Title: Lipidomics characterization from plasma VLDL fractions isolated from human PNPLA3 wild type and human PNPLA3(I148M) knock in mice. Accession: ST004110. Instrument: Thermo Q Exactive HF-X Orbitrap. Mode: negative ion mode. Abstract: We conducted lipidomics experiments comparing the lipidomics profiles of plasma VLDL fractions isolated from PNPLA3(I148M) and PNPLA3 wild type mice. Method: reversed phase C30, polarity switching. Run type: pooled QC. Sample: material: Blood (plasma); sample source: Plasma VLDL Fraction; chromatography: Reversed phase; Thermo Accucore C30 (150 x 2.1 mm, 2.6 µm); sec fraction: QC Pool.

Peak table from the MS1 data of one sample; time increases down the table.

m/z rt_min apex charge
1005.1545 11.11 1.9e5 -
1007.1544 11.11 1.2e5 1
249.1163 11.11 9.3e4 -
248.7304 11.13 2.6e5 -
794.9520 11.13 1.0e5 -
249.9639 11.15 1.3e5 -
249.1726 11.17 1.7e5 -
248.7717 11.18 1.1e5 -
801.5500 11.18 3.1e5 -
249.1200 11.18 9.3e4 -
249.0090 11.20 2.0e5 -
249.2131 11.21 2.1e5 -
733.5515 11.21 1.7e5 -
225.0776 11.21 9.9e4 -
257.9087 11.21 3.1e5 -
248.7306 11.21 2.8e5 -
213.9188 11.21 2.6e5 -
249.2202 11.21 1.6e5 -
346.8720 11.21 1.5e5 -
274.0877 11.21 1.2e5 -
802.5521 11.21 1.0e5 -
246.0928 11.22 9.8e4 -
734.5544 11.23 1.1e5 -
274.8966 11.27 1.7e5 -
355.1586 11.28 1.8e5 -
248.9368 11.29 1.4e5 -
248.7761 11.31 1.1e5 -
214.9089 11.32 1.7e5 -
446.9063 11.33 1.1e5 -
249.1738 11.33 9.3e4 -
226.9651 11.34 9.4e4 -
248.9447 11.34 3.0e5 -
851.5652 11.35 3.4e5 1
249.2137 11.38 1.5e5 -
452.9233 11.38 1.1e5 -
225.0806 11.38 9.4e4 -
249.1195 11.38 9.3e4 -
249.0096 11.39 1.7e5 -
249.1723 11.42 1.0e5 -
634.8899 11.42 1.4e5 -
248.9281 11.43 1.0e5 -
383.1901 11.44 1.1e5 -
362.8761 11.44 9.6e4 -
248.8303 11.45 1.1e5 -
249.0143 11.46 9.2e4 -
248.9537 11.46 4.0e5 -
310.9312 11.48 1.4e5 -
650.8419 11.48 1.3e5 -
249.9639 11.48 1.1e5 -
825.5491 11.50 1.7e5 -
249.2138 11.52 1.8e5 -
598.9323 11.52 9.2e4 -
824.5468 11.52 2.7e5 -
248.8266 11.53 9.2e4 -
249.1171 11.54 9.9e4 -
248.9537 11.55 4.0e5 -
249.2193 11.55 1.2e5 -
249.9635 11.55 1.0e5 -
259.9359 11.56 9.0e4 -
249.1725 11.58 1.2e5 -
248.9370 11.60 1.9e5 -
249.0101 11.61 1.4e5 -
248.9404 11.62 2.9e5 -
238.0078 11.62 9.2e4 -
248.8270 11.62 1.0e5 -
834.5238 11.64 1.6e5 -
249.9639 11.64 9.9e4 -
248.7762 11.64 9.6e4 -
833.5207 11.65 3.1e5 -
248.8309 11.66 9.9e4 -
249.0096 11.68 1.4e5 -
700.8158 11.69 1.1e5 -
221.9995 11.71 9.9e4 -
249.2139 11.71 2.0e5 -
225.0783 11.72 9.4e4 -
248.9449 11.72 3.4e5 -
248.8302 11.72 1.0e5 -
248.7303 11.73 2.7e5 -
249.0062 11.73 3.8e5 -
249.0408 11.75 3.6e5 -
859.5354 11.76 1.6e5 -
248.9363 11.76 1.6e5 -
248.9064 11.78 2.7e5 -
249.1732 11.79 1.1e5 -
249.0019 11.80 3.9e5 -
248.8267 11.81 1.1e5 -
250.1610 11.81 1.1e5 -
247.7940 11.81 1.0e5 -
233.9309 11.84 3.1e5 -
236.9301 11.84 2.6e5 -
207.9309 11.84 2.4e5 -
303.9141 11.84 2.2e5 -
222.8784 11.84 1.5e5 -
250.9805 11.84 1.4e5 -
216.8795 11.84 1.2e5 -
225.0731 11.84 1.1e5 -
248.9494 11.85 3.1e5 -
248.9322 11.85 1.4e5 -
788.5464 11.90 1.6e5 1
248.7301 11.90 2.7e5 -
248.9448 11.91 3.2e5 -
378.9187 11.93 1.4e5 -
249.9639 11.94 1.3e5 -
800.5466 11.95 3.5e5 1
248.9444 11.96 2.9e5 -
249.9637 11.96 1.0e5 -
249.1726 11.97 1.2e5 -
249.1198 11.97 9.4e4 -
248.7768 11.98 1.2e5 -
249.9636 11.98 1.3e5 -
361.0824 11.99 2.4e5 1
248.7295 11.99 3.0e5 -
249.2138 11.99 2.5e5 -
249.0232 11.99 1.8e5 -
845.5990 12.02 3.3e5 -
846.6009 12.04 1.1e5 -
316.9485 12.05 1.9e5 -
331.9731 12.05 1.0e5 -
248.9406 12.05 3.6e5 -
719.5877 12.05 1.8e5 -
249.0097 12.07 1.7e5 -
248.9368 12.09 1.3e5 -
245.9890 12.09 1.1e5 -
282.9429 12.09 9.5e4 -
823.6256 12.10 2.1e5 -
656.8242 12.10 1.1e5 -
624.8593 12.10 9.7e4 -
225.0745 12.10 9.3e4 -
212.9650 12.11 9.1e4 -
824.6280 12.12 1.3e5 -
586.9029 12.12 2.2e5 1
620.8653 12.13 2.2e5 -
604.8518 12.13 2.0e5 -
572.8877 12.14 2.8e5 -
536.9292 12.14 1.8e5 -
608.8466 12.14 1.8e5 -
815.5581 12.14 1.5e5 1
576.8824 12.14 1.1e5 -
248.8267 12.14 1.0e5 -
243.0604 12.14 9.9e4 -
934.5773 12.14 9.5e4 -
574.8847 12.15 1.9e5 -
813.5987 12.15 1.9e5 -
359.1081 12.15 1.9e5 -
622.8621 12.15 1.6e5 -
606.8492 12.16 2.4e5 -
538.9266 12.16 1.7e5 -
249.1722 12.16 1.1e5 -
720.5912 12.16 9.7e4 -
386.1300 12.16 9.4e4 -
584.9060 12.16 2.2e5 -
588.9004 12.16 1.6e5 -
986.5366 12.16 1.5e5 -
814.6023 12.17 1.3e5 -
793.6301 12.17 1.2e5 -
552.9426 12.17 1.1e5 -
540.9237 12.17 9.4e4 -
570.8904 12.18 2.7e5 -
372.1139 12.18 1.7e5 -
212.6402 12.18 1.3e5 -
753.5431 12.18 1.3e5 -
550.9456 12.18 1.2e5 -
844.9490 12.18 1.0e5 -
933.5750 12.18 9.4e4 -
987.5401 12.18 1.0e5 -
212.6463 12.18 9.6e4 -
964.5406 12.18 9.5e4 -
225.0782 12.19 1.3e5 -
854.5749 12.19 9.9e4 -
209.1541 12.19 9.2e4 -
840.5333 12.20 9.5e4 -
345.9828 12.20 9.3e4 -
248.9362 12.21 1.4e5 -
566.8928 12.23 1.9e5 -
534.9295 12.23 1.6e5 -
553.8806 12.23 1.4e5 -
225.0810 12.23 1.2e5 -
544.8275 12.23 1.0e5 -
511.4737 12.23 9.8e4 -
248.9972 12.24 3.2e5 -
486.9519 12.24 2.5e5 -
508.8692 12.24 1.8e5 -
517.9221 12.24 1.6e5 -
727.6020 12.24 1.3e5 -
690.9556 12.24 1.0e5 -
496.9737 12.24 9.7e4 -
226.9653 12.24 9.6e4 -
588.8353 12.24 2.9e5 1
427.9716 12.24 1.3e5 -
582.8440 12.24 9.7e4 -
528.8140 12.25 1.1e5 -
267.0679 12.25 9.2e4 -
1018.2248 12.26 1.9e5 -
600.8543 12.26 1.3e5 -
434.9808 12.26 1.0e5 -
388.0985 12.26 1.0e5 -
544.8520 12.26 9.4e4 -
500.9065 12.27 4.0e5 -
508.8941 12.27 3.0e5 -
1015.2259 12.27 2.1e5 1
